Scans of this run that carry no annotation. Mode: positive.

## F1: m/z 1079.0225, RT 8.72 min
226.9445 2500 / 226.9695 2014 / 247.0987 2118 / 260.8914 1702 / 304.3059 1702 / 360.0251 1528 / 363.0866 1702 / 387.1556 1805 / 433.0969 3020 / 447.9082 1493 / 493.2747 1909 / 583.1519 2118 / 660.1368 1597 / 1077.2712 10000

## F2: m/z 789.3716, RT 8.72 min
102.9296 5619 / 158.9642 6570 / 205.0853 7715 / 226.9477 9428 / 233.0843 5905 / 279.0809 6094 / 301.1638 7050 / 355.0728 6953 / 469.9318 5619 / 565.2919 10000 / 617.3990 8956 / 677.4318 8763 / 729.5336 6953 / 757.0171 5332

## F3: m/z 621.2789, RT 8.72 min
106.0872 8757 / 139.0422 6392 / 149.0562 6529 / 152.0795 7224 / 216.9213 8335 / 295.2642 6806 / 310.2926 6114 / 311.2971 9171 / 340.9834 7088 / 417.3872 6669 / 418.7912 6806 / 487.3211 8061 / 618.4735 10000 / 619.4276 8061

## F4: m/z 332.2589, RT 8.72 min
103.0528 4036 / 104.0574 1926 / 119.0836 5137 / 119.0988 1101 / 150.1419 1743 / 151.0162 2568 / 182.8819 3579 / 185.0847 6699 / 206.9980 3762 / 238.2474 4036 / 240.2650 10000 / 241.2674 3669 / 291.1815 5229

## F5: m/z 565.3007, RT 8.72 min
158.9624 2842 / 185.8978 1509 / 194.0527 1544 / 226.9498 2842 / 282.2752 2386 / 283.3056 1754 / 340.3479 1544 / 437.2361 1578 / 485.1927 1614 / 562.3622 3333 / 562.4211 1578 / 562.5202 2140 / 562.8154 1825 / 563.3713 10000

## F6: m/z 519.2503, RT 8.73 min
141.1458 2527 / 184.0303 2527 / 185.0116 2420 / 222.2533 2737 / 226.8790 2368 / 267.9854 2264 / 270.3134 3104 / 353.0918 2368 / 385.1651 2105 / 407.2410 10000 / 408.2448 2316 / 409.2498 5210 / 419.1498 2527 / 517.3737 5370

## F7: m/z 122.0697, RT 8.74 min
106.0629 10000 / 107.0727 8071 / 107.1261 1089 / 120.0783 1436

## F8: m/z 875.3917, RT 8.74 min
226.9462 2583 / 231.1018 2248 / 259.0949 4236 / 277.1035 3668 / 287.0924 4858 / 305.0995 7725 / 323.1147 8968 / 324.1220 2376 / 471.1007 2945 / 643.4097 2376 / 760.4808 2480 / 815.5682 3178 / 872.6219 9691 / 873.6278 10000

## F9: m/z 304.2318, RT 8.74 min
144.0738 3120 / 171.9823 2837 / 212.2333 10000 / 223.1800 2482 / 248.1414 2269 / 261.1584 2625 / 289.1035 4114 / 289.1678 2128

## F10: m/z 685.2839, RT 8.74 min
156.0791 9683 / 179.2106 7937 / 187.1373 8253 / 332.2277 8728 / 350.9335 7620 / 465.2364 7145 / 576.0226 8095 / 577.3688 10000 / 620.3985 7145 / 621.1820 7145 / 640.3704 7937 / 640.4661 7304 / 681.5392 8728 / 683.4125 9367

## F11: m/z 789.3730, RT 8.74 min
166.1343 4254 / 226.9521 7761 / 233.0801 6418 / 235.0906 5746 / 283.0411 4404 / 355.0729 4850 / 565.3007 6568 / 617.3998 5671 / 677.4163 10000 / 678.4532 5596 / 768.9968 4476 / 786.5759 4925 / 787.5286 5371 / 787.5865 5446

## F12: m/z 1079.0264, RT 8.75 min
226.9500 2063 / 284.8152 1610 / 285.0145 1469 / 301.8945 1328 / 342.0316 1441 / 396.9044 1271 / 397.2376 1243 / 508.9252 1553 / 520.1479 1243 / 840.3906 1526 / 957.3748 1300 / 1009.2059 1300 / 1074.9274 1300 / 1077.2614 10000

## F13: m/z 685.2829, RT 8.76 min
122.0952 5408 / 179.0721 5512 / 191.0343 5307 / 201.1161 5101 / 216.9125 5512 / 226.9479 8981 / 241.0665 7655 / 277.1688 5408 / 338.9284 5715 / 394.3352 4899 / 577.3796 10000 / 577.4419 5611 / 683.4321 6225 / 683.6389 5408

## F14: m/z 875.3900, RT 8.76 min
233.1084 2056 / 249.1153 2130 / 259.0957 2756 / 287.0896 2681 / 305.1012 3608 / 323.1124 8623 / 362.1629 2180 / 588.3465 2280 / 643.4157 2080 / 756.5377 2130 / 812.5978 2380 / 815.5522 3032 / 872.6218 10000 / 873.6233 6743

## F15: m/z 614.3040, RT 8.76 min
130.1607 2814 / 135.0420 2814 / 156.9879 3064 / 255.2251 3813 / 256.2271 3001 / 284.2685 3126 / 390.1825 10000 / 404.3254 3126 / 457.8484 2939 / 502.3148 8810 / 503.2881 3064 / 559.3645 2814 / 611.4239 4563 / 612.4331 5125

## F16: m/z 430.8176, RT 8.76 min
111.0786 3982 / 130.0767 3274 / 158.9629 3362 / 171.0075 4070 / 213.1245 3806 / 226.9536 5220 / 265.9659 3540 / 309.2943 3628 / 311.2933 10000 / 326.1576 3452 / 359.3986 3894 / 403.1457 3098 / 428.3428 3716 / 429.3168 6548

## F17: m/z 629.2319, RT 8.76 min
135.0027 9075 / 173.0749 8307 / 178.0057 7690 / 216.9242 6923 / 226.9493 8767 / 273.1281 7842 / 313.1317 7074 / 491.0891 7074 / 517.3691 6765 / 540.4914 7382 / 561.2725 7231 / 562.3857 6923 / 626.4109 7231 / 627.3627 10000

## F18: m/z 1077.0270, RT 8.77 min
149.0417 3982 / 158.9615 3982 / 224.0609 4324 / 266.9893 6612 / 299.0586 4747 / 339.8707 4068 / 341.0176 7374 / 355.0684 10000 / 373.0980 5509 / 397.2311 4068 / 430.0845 5000 / 453.0235 4833 / 498.8888 7459 / 542.1028 4833

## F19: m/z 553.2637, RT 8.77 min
96.0600 2585 / 129.9905 2585 / 266.9828 2585 / 296.3260 2979 / 298.3374 2585 / 301.2411 2585 / 326.3158 3035 / 328.2456 2529 / 486.3638 2585 / 513.4337 2472 / 549.9761 3035 / 550.6318 8540 / 551.3510 3652 / 551.6347 10000

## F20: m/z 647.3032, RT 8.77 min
129.9905 4364 / 137.0064 6724 / 139.0750 4272 / 193.1195 8452 / 226.1092 4272 / 226.9577 6362 / 369.0114 4727 / 405.1943 4272 / 471.0955 4272 / 535.3171 4816 / 612.3937 9177 / 612.9159 4364 / 643.0068 4453 / 645.4880 10000

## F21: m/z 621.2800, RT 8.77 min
161.0838 5106 / 197.9758 4688 / 226.9449 5315 / 234.8193 4688 / 265.9659 4792 / 283.2554 8231 / 340.3561 5731 / 377.2266 5940 / 395.2685 4688 / 551.3259 8125 / 553.4916 6148 / 617.4483 5000 / 618.5457 4688 / 619.4053 10000

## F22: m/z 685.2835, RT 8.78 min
119.0924 6251 / 126.0589 5570 / 195.0660 5226 / 221.0444 10000 / 287.9440 5340 / 329.2381 6021 / 341.0864 6477 / 515.3522 5226 / 552.3258 5115 / 560.3536 5115 / 669.2136 5340 / 681.7881 6477 / 682.6354 5570 / 683.5561 6477

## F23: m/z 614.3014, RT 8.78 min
107.9673 3097 / 276.2750 3678 / 284.2664 4387 / 300.1783 3162 / 318.0214 3419 / 351.9820 4194 / 390.1894 5937 / 429.3362 3419 / 490.9394 3291 / 502.3151 10000 / 513.4113 3354 / 572.4505 3291 / 611.4142 3484 / 612.4274 5550

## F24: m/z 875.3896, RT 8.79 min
185.0956 2353 / 204.1219 2973 / 217.1062 4828 / 226.9483 2414 / 259.0934 5326 / 277.1027 2353 / 305.0978 5293 / 323.1134 6532 / 417.2979 3281 / 588.3370 3220 / 700.4791 4241 / 815.5666 2385 / 872.6160 10000 / 873.6160 4890

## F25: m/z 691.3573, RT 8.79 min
158.9615 1806 / 226.9557 2303 / 265.9680 1283 / 311.2890 1257 / 335.8979 1362 / 515.7770 1257 / 553.8618 1257 / 577.3660 2593 / 579.3839 4921 / 580.3812 1257 / 581.3943 1623 / 688.4420 2436 / 688.6597 1309 / 689.5004 10000

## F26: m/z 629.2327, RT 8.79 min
158.9604 7715 / 161.0611 6004 / 173.1535 10000 / 212.1669 6573 / 215.1166 6146 / 223.9895 6573 / 309.2699 6288 / 561.3481 5858 / 564.3558 6715 / 598.3743 6573 / 626.4003 8292 / 627.3214 6573 / 627.3600 7573 / 627.5145 7146

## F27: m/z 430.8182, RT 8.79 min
121.0945 6126 / 135.0305 7126 / 158.9644 6374 / 226.9477 5126 / 237.9890 3750 / 311.2911 10000 / 312.2872 4500 / 349.0905 3000 / 350.7360 2500 / 369.3863 4752 / 399.1836 3750 / 412.3770 4874 / 428.3183 5252 / 429.2744 7000

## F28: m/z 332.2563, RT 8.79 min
104.0716 4573 / 119.0837 2712 / 129.9862 3179 / 137.9344 2712 / 177.0246 2559 / 200.1380 3953 / 240.2652 10000 / 240.2885 4263 / 241.2767 3333 / 271.1190 2947 / 288.1129 3101 / 299.1516 3567 / 315.1778 2404 / 330.3332 2947

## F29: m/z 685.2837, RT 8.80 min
121.0179 4505 / 153.0851 4277 / 221.0445 7789 / 243.9414 5650 / 297.2654 3894 / 353.1442 4812 / 372.2799 3970 / 458.2746 5116 / 465.2511 5498 / 486.3817 4046 / 496.2618 5574 / 577.3752 5347 / 683.4381 10000 / 685.2810 4888

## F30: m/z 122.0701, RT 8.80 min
106.0668 5654 / 106.0934 3984 / 107.0740 10000 / 120.0826 3044

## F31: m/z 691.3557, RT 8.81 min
107.9629 1991 / 129.9870 3073 / 244.1230 2121 / 393.1888 2252 / 574.5573 2035 / 577.4231 2164 / 578.3709 2814 / 579.3833 5931 / 621.4146 3766 / 675.5985 2641 / 687.4451 4763 / 687.4986 2511 / 688.4346 4026 / 689.4930 10000

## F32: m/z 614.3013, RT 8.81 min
158.9691 4639 / 172.1128 4947 / 174.0136 4743 / 227.2089 4639 / 255.2347 5257 / 302.0986 4843 / 357.1611 4639 / 371.1710 4743 / 372.1686 5979 / 401.0627 4743 / 485.7937 4432 / 502.3176 10000 / 505.3580 4432 / 611.2372 4536

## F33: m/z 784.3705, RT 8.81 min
118.1243 756 / 122.0965 10000 / 123.1009 889 / 124.0916 756 / 181.8043 743 / 185.9007 716 / 189.0836 902 / 226.9500 1141 / 270.9749 716 / 279.0880 1605 / 447.6768 809 / 672.4612 743 / 674.4569 756 / 677.4230 1379

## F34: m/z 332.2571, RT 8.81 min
104.0594 1102 / 211.0090 3389 / 240.2659 10000 / 241.2644 3728 / 243.2749 3306 / 244.1759 2881 / 253.8769 2881 / 257.1057 2203 / 285.1310 3220 / 319.1333 3220 / 330.1741 2373

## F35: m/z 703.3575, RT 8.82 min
129.9883 4895 / 158.9607 4429 / 226.9501 10000 / 227.9606 2762 / 311.2822 3282 / 348.9976 2917 / 359.8819 2812 / 459.3292 2917 / 556.9434 3437 / 591.3849 3126 / 645.4990 2969 / 673.5507 3022 / 701.3993 3231 / 701.7891 2812

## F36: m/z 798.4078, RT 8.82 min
107.0776 2571 / 116.0905 2383 / 136.1123 10000 / 137.1102 3691 / 227.0200 2383 / 252.8777 2617 / 298.2746 2898 / 390.1177 2756 / 574.3332 4534 / 727.4530 2664 / 731.4037 2524 / 795.5356 3831 / 796.5408 5513 / 798.4010 6450

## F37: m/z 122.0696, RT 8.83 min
105.9561 3821 / 106.0671 9673 / 107.0719 10000 / 108.0725 6343

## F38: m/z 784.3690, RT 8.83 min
106.0640 922 / 107.0701 670 / 122.0959 10000 / 123.0975 1267 / 203.0712 357 / 215.0757 332 / 226.9520 682 / 320.8671 320 / 388.2531 326 / 505.2788 326 / 552.3148 338 / 677.4013 627 / 685.4260 406 / 782.6441 351

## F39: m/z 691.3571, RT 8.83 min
216.9214 3304 / 217.0944 2523 / 226.9491 2477 / 235.1336 2569 / 467.2580 3579 / 492.2368 2339 / 495.2773 2661 / 577.3466 2798 / 579.3860 2707 / 580.3915 2937 / 647.8206 2661 / 687.4403 6424 / 688.4468 10000 / 689.5143 6973

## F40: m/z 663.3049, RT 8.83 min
327.0777 1497 / 383.1352 5132 / 439.1988 6152 / 440.2046 1924 / 441.2022 1948 / 495.2643 10000 / 496.2642 2233 / 497.2695 1829 / 549.3308 1853 / 551.3290 5273 / 552.3412 1876 / 607.3810 2351 / 609.3836 1758 / 661.4610 2827

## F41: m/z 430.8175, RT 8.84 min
130.0064 4365 / 158.9635 10000 / 177.1597 2222 / 204.0253 2460 / 226.0734 3254 / 226.9420 3333 / 302.1470 3333 / 311.2934 3572 / 311.3349 2937 / 312.2978 3650 / 368.3543 2380 / 401.1982 3413 / 428.2936 2856 / 429.3138 6509

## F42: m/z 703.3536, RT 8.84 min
158.9609 7146 / 174.0189 3197 / 185.8937 3334 / 223.0611 3334 / 226.9559 9930 / 232.9415 3538 / 282.3452 3605 / 479.2772 3468 / 533.3851 3334 / 551.3215 5172 / 591.3860 10000 / 592.3879 4150 / 686.4262 5376 / 701.5000 3946

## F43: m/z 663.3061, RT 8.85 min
251.0482 1696 / 327.0773 3547 / 383.1399 3965 / 439.1992 5747 / 440.2071 3062 / 495.2645 10000 / 496.2675 3921 / 497.2658 2622 / 551.3275 9736 / 552.3316 5244 / 553.3204 1454 / 607.3899 2291 / 608.3881 1740 / 661.4734 2798

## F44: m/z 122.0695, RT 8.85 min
106.0662 6519 / 106.0852 889 / 107.0711 10000 / 108.0788 3259

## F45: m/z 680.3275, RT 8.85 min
383.1417 5547 / 384.1483 1556 / 408.2209 937 / 439.2021 5576 / 440.2057 1182 / 495.2630 10000 / 496.2654 3386 / 551.3263 6641 / 552.3271 3530 / 607.3958 3545 / 608.3969 1440 / 663.4516 1656 / 664.4647 1254 / 677.4652 1383

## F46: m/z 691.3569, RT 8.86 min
147.0054 1346 / 225.1169 1197 / 270.9815 1721 / 393.1666 1272 / 402.7186 1197 / 417.4120 1322 / 495.2472 1372 / 551.3385 1646 / 579.3820 2969 / 621.4154 1421 / 687.4381 6636 / 688.4390 10000 / 689.4498 2593 / 689.5097 3318

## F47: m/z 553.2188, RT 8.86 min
111.0367 1345 / 129.9883 1404 / 176.0622 1345 / 223.0345 1550 / 260.0533 1521 / 269.0716 1696 / 299.3618 1696 / 393.1035 1345 / 441.2167 1783 / 497.2793 10000 / 498.2827 2368 / 550.6288 7134 / 551.3559 4385 / 551.6390 1492

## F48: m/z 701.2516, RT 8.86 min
158.9623 10000 / 173.0908 4260 / 207.0612 3982 / 213.1625 3889 / 226.9492 8887 / 303.1997 3704 / 312.3120 4167 / 362.9049 4167 / 367.3658 4353 / 420.9937 3796 / 530.3469 5371 / 589.4072 4075 / 591.3977 9351 / 641.5473 4167

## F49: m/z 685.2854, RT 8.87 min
685.3170 51 / 685.4348 10000

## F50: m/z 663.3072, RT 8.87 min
226.9546 1367 / 251.0482 1500 / 327.0752 3984 / 383.1401 4382 / 439.1994 9585 / 440.2045 5234 / 495.2633 10000 / 496.2681 4067 / 497.2700 1533 / 551.3240 6216 / 552.3339 2234 / 607.3962 2367 / 608.4059 1616 / 661.4708 2317

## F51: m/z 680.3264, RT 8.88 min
147.1180 1615 / 383.1424 3123 / 439.2007 7949 / 440.2073 3013 / 495.2661 10000 / 496.2707 3540 / 497.2722 1760 / 551.3260 7275 / 552.3319 4792 / 607.3895 8638 / 608.3918 3413 / 663.4482 3574 / 666.4589 1434 / 677.4852 1543

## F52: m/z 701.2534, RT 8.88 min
97.0966 2629 / 107.9628 2515 / 130.9953 3142 / 158.9637 3943 / 173.9084 2400 / 216.9124 2515 / 226.9507 10000 / 247.8873 2856 / 410.1447 2856 / 479.2571 5601 / 495.2789 3542 / 591.3922 2457 / 634.2053 2457 / 699.4762 3030

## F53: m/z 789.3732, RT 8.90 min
122.0962 10000 / 124.0842 4602 / 130.1583 7467 / 207.0999 4934 / 235.0999 2672 / 279.0878 3553 / 495.2601 3114 / 505.2711 4381 / 617.3953 5208 / 674.4616 2618 / 677.4153 6804 / 729.5256 3335 / 786.5769 2975 / 787.5848 3004

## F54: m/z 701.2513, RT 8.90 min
158.9625 4172 / 226.9492 10000 / 243.9426 1901 / 283.2517 2067 / 346.2770 1984 / 445.4092 1984 / 477.2594 2148 / 479.2479 2769 / 499.3572 2273 / 527.3617 1901 / 591.3826 3718 / 698.4958 1942 / 699.0173 2520 / 699.2646 2025

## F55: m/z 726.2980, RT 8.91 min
685.4335 10000 / 686.4374 4309 / 687.4391 1068

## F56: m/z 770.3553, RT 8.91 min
108.0799 10000 / 109.0796 1528 / 113.0716 1210 / 188.9136 1274 / 213.0081 1083 / 226.9522 5815 / 235.1027 1104 / 243.9392 1083 / 361.2266 1104 / 362.9219 1869 / 391.2825 1232 / 441.2816 1295 / 602.4750 1083 / 685.4189 1783

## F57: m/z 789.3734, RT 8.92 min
122.0955 10000 / 130.1590 6154 / 189.0853 2309 / 226.9488 3420 / 233.0836 2451 / 251.0898 2151 / 279.0841 5644 / 297.0907 1887 / 617.4053 3949 / 618.4080 2256 / 677.4274 2715 / 729.5241 5023 / 730.5283 2486 / 786.5783 2098

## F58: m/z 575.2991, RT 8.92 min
158.9590 2163 / 190.1551 1848 / 216.9243 1803 / 232.8989 1758 / 351.1813 3921 / 371.1579 4553 / 372.1659 3290 / 434.6848 2343 / 463.3014 10000 / 464.2996 3108 / 470.1519 2117 / 496.4093 1938 / 529.2517 2343 / 572.8934 2028

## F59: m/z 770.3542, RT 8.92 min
108.0821 10000 / 143.0826 2194 / 158.9591 3010 / 226.2589 2156 / 226.9495 7285 / 268.1940 2081 / 279.0868 1934 / 336.2299 1821 / 413.8655 2045 / 495.2659 1970 / 685.4088 1934 / 685.4560 2416 / 686.4148 2343 / 737.4712 2379

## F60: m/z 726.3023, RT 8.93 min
685.4343 10000 / 686.4372 4207 / 687.4402 1355

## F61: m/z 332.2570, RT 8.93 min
129.9883 2617 / 177.0326 3364 / 210.1367 5142 / 233.0872 5142 / 235.1488 4580 / 240.2676 10000 / 241.2767 3179 / 287.1508 3364 / 301.1583 2898 / 315.1636 4019 / 316.1855 2242 / 317.2020 3364

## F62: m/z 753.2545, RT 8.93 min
95.0659 1377 / 95.0853 1327 / 135.0004 1148 / 226.9515 1863 / 228.2057 1327 / 292.1536 1148 / 319.1317 1608 / 441.3658 1479 / 451.2251 1224 / 572.8219 1301 / 584.3926 1250 / 685.4352 8853 / 686.4355 10000 / 687.9390 1327

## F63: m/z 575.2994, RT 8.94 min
158.9637 1373 / 193.8284 1192 / 200.9329 1244 / 232.9751 1529 / 239.0532 1296 / 277.2089 1192 / 333.1694 2073 / 351.1732 5234 / 372.1821 1166 / 463.2984 10000 / 464.3049 3083 / 499.8611 1737 / 571.6989 1373 / 573.4044 2203

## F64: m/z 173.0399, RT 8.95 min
98.0049 6045 / 104.0514 3625 / 116.9735 2856 / 118.0868 7910 / 118.1020 2856 / 130.0633 7363 / 145.0729 4614 / 146.0906 10000 / 155.0639 3516 / 156.0792 3076 / 159.0978 4944 / 160.0972 10000

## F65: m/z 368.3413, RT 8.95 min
139.9826 6070 / 147.1119 8926 / 184.8954 5176 / 197.1369 10000 / 207.1100 9815 / 225.1498 6783 / 234.1400 6783 / 284.2950 4639 / 308.1128 5713 / 324.3239 6963 / 325.3327 8926 / 336.2850 4820 / 339.1817 6246 / 345.8299 3926

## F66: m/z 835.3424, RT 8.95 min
158.9663 2024 / 172.1119 1080 / 173.0778 10000 / 174.1298 1287 / 175.1218 1510 / 176.1369 1921 / 178.1626 927 / 213.1449 909 / 226.9517 1956 / 348.8640 1012 / 362.9187 995 / 474.8245 875 / 685.4374 2864 / 686.4427 1029

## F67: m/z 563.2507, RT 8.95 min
139.0752 3357 / 156.9507 3502 / 158.9641 5983 / 226.9512 10000 / 273.9052 2991 / 283.2780 3210 / 293.1787 3429 / 298.3470 3576 / 427.2196 4013 / 535.2487 3139 / 559.5253 3065 / 560.3871 3284 / 560.5190 4087 / 561.3841 4450

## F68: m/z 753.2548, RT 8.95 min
129.9861 1149 / 184.8927 1149 / 208.1395 1198 / 257.9267 1321 / 265.9650 2152 / 328.8088 1370 / 399.2277 1174 / 445.4271 1687 / 685.4337 10000 / 686.4355 4329 / 687.4363 1149 / 696.5410 1345 / 750.5300 1174 / 751.2636 1198

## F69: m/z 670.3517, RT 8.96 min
115.1190 4907 / 135.0051 4180 / 158.9649 5727 / 202.8984 4273 / 226.9505 8547 / 243.9465 4363 / 283.2668 8273 / 297.2479 4453 / 311.2960 10000 / 428.2239 4637 / 446.2448 5544 / 558.3754 7453 / 559.4059 6360 / 668.3959 4363

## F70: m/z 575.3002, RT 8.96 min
234.9171 1662 / 309.3087 1474 / 351.1732 5958 / 369.2144 1725 / 371.1601 1568 / 374.1576 1662 / 412.1793 1631 / 463.3009 10000 / 464.3041 6020 / 465.3127 2195 / 549.6781 1505 / 573.1559 1693 / 573.3942 3544 / 573.4438 2227

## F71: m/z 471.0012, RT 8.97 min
106.1058 1351 / 116.0570 2462 / 117.0596 1321 / 129.9884 1532 / 132.9067 1171 / 148.1587 1321 / 158.9719 1382 / 172.1141 10000 / 173.1182 1682 / 268.0247 1711 / 286.0420 2133 / 296.0071 1382 / 468.2943 1532 / 468.3804 1411

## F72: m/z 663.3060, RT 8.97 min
158.9640 1824 / 311.2929 1949 / 327.0736 5659 / 383.1374 4592 / 384.1400 3428 / 439.2059 9746 / 440.1948 1918 / 495.2636 10000 / 496.2688 6826 / 551.3256 3711 / 552.3290 4026 / 607.3779 1981 / 608.3944 3145 / 661.4773 2830

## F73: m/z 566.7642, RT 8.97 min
147.9989 1175 / 158.9645 6162 / 160.1382 1289 / 167.0926 1232 / 181.0565 1204 / 226.9511 10000 / 327.2263 1346 / 329.2419 1604 / 372.3876 1204 / 563.3760 2551 / 563.5670 1232 / 564.2050 1404 / 564.3843 2263 / 564.8367 2063

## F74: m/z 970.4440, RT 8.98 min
226.9494 9891 / 265.2070 5602 / 306.1177 5602 / 307.1946 9227 / 309.1339 7360 / 327.1723 7250 / 355.1931 6703 / 357.1688 6043 / 362.9249 10000 / 363.9750 6262 / 390.1920 5602 / 430.9215 7031 / 479.3192 6153 / 910.6384 5602

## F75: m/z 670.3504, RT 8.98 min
129.9877 5186 / 158.9589 3088 / 169.0843 3210 / 226.9536 4939 / 271.9653 3024 / 283.2666 10000 / 284.2614 4629 / 311.2942 7655 / 312.2937 3520 / 393.7431 3149 / 558.3790 7592 / 559.3860 7592 / 630.6328 3210 / 668.4515 4878

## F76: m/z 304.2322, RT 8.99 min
165.9343 841 / 174.7916 1682 / 212.2352 10000 / 213.2382 2196 / 222.8145 2617 / 240.2423 1495 / 274.1522 1542 / 289.1375 1215 / 290.1637 1449 / 302.2751 374

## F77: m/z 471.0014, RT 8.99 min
110.9172 1666 / 116.0552 3809 / 118.0439 1462 / 128.0600 1394 / 128.1388 2688 / 131.0524 1769 / 172.1144 10000 / 174.0950 1871 / 200.1690 1327 / 206.0258 1565 / 234.1063 1327 / 270.0257 1361 / 385.2903 1293 / 469.3461 1497

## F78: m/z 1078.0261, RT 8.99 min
223.0820 3566 / 226.9510 10000 / 265.9644 3954 / 282.9877 4576 / 321.1382 6903 / 355.0624 3954 / 357.0587 4576 / 430.0831 3566 / 430.9020 6278 / 498.9002 4188 / 566.8835 3876 / 685.4493 3876 / 686.4322 3876 / 1075.3359 3722

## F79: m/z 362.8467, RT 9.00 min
158.9643 10000 / 167.8085 2478 / 197.1144 4336 / 226.9605 7168 / 249.8294 443 / 268.0898 2301 / 268.2951 1858 / 269.2968 3274 / 332.1371 2124 / 361.3445 2478

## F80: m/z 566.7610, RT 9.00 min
158.9643 4316 / 181.0484 2117 / 221.1895 1785 / 226.9498 10000 / 255.2296 1951 / 282.2717 1909 / 283.2857 1909 / 429.2993 1992 / 436.7621 1992 / 436.9785 2366 / 532.3470 1909 / 563.3716 2988 / 564.3839 2573 / 565.0134 1785

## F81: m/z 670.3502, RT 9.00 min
147.1188 3630 / 162.9382 3779 / 177.1174 3630 / 195.0410 3554 / 226.9426 4518 / 227.0350 3554 / 283.2601 6442 / 309.8933 3481 / 311.2982 6663 / 312.3000 6814 / 335.1289 3999 / 428.2368 3630 / 558.3751 10000 / 634.4165 3703

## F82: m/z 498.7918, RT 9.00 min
111.0451 3457 / 139.1080 4207 / 155.0738 3271 / 158.9638 10000 / 207.8810 4111 / 226.9542 6543 / 273.1118 3552 / 287.0262 3645 / 375.2041 3738 / 457.3335 2710 / 462.7505 4111 / 496.3267 9722 / 496.8220 8877 / 497.2257 3645

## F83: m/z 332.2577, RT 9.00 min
119.0859 2698 / 129.9860 2380 / 135.1022 3096 / 156.1686 2778 / 162.9433 3254 / 165.8087 3650 / 177.0274 4126 / 198.9994 2301 / 225.2035 2460 / 240.2680 10000 / 241.2706 2937 / 241.9543 873 / 302.1920 3491 / 315.1850 4365

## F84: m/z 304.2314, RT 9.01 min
117.0724 2097 / 134.1023 1814 / 138.0910 1169 / 151.9126 726 / 172.1127 1492 / 196.0706 1290 / 212.2359 10000 / 241.2333 968 / 273.1313 1814 / 287.1372 1613 / 287.1709 806

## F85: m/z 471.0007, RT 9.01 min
112.9807 1892 / 116.0520 4673 / 128.1399 2355 / 129.1477 1621 / 134.0147 1699 / 172.1147 10000 / 173.1156 2008 / 174.1144 2355 / 230.2276 1737 / 257.1086 1969 / 270.0188 2278 / 270.0417 1699 / 343.1217 1660 / 396.1947 1660

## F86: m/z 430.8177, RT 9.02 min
103.0952 1962 / 104.0533 2849 / 158.9617 10000 / 159.9566 2913 / 197.0723 3101 / 199.0974 2913 / 213.0605 1836 / 233.9538 1898 / 252.8692 2405 / 295.0965 3481 / 311.2915 9429 / 312.2914 2152 / 429.2080 1962 / 429.3071 7656

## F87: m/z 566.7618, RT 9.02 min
107.0466 1459 / 142.0622 1736 / 158.9632 10000 / 214.0756 1805 / 226.9520 8472 / 235.1727 1493 / 310.3135 1597 / 353.9147 1493 / 443.7101 1528 / 563.3708 3682 / 563.4222 3091 / 563.8732 1666 / 564.3835 3889 / 565.1228 1597

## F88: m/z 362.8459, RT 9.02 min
115.0527 2983 / 140.9991 3708 / 148.1222 4114 / 158.9633 10000 / 184.8816 4114 / 243.1287 2822 / 261.1099 2742 / 268.2948 2822 / 269.3194 2419 / 279.1802 3708 / 315.2023 3306 / 345.2892 2339 / 361.1625 2178 / 361.2306 3225

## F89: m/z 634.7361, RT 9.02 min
135.0766 1459 / 158.9659 6699 / 226.9505 10000 / 228.9309 2466 / 283.2568 2361 / 311.2940 2847 / 321.1734 1493 / 405.2061 1979 / 430.9291 1459 / 456.8564 1459 / 516.4594 1562 / 599.8648 1945 / 631.4295 3020 / 632.5524 1562

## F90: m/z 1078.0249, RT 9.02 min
158.9589 5486 / 226.9491 10000 / 265.9658 6559 / 267.9983 5806 / 294.9392 5806 / 320.2824 5486 / 337.4167 5594 / 337.8812 6667 / 354.9001 5806 / 362.9269 8927 / 415.0402 5378 / 430.9044 9467 / 786.5797 5698 / 1032.2988 5698

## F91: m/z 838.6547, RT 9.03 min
158.9631 1818 / 173.0760 2903 / 173.0994 1338 / 226.9520 10000 / 265.9718 1237 / 283.2619 1414 / 345.9033 1136 / 362.9253 3105 / 405.3063 1136 / 430.9067 1465 / 481.1502 1237 / 583.8775 1212 / 603.8978 1566 / 645.9572 1237

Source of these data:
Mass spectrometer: maXis
Run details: run type: standard; method: Bruker maXis qTOF, C18, positive ESI, data-dependent MS/MS; material: 5-(3-Furan-2-yl-acryloyl)-2,2-dimethyl-4,6-dioxo-cyclohexanecarboxylic acid methyl ester; extract: methanol
Data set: Pretwick Phytochemical Library (NIH)
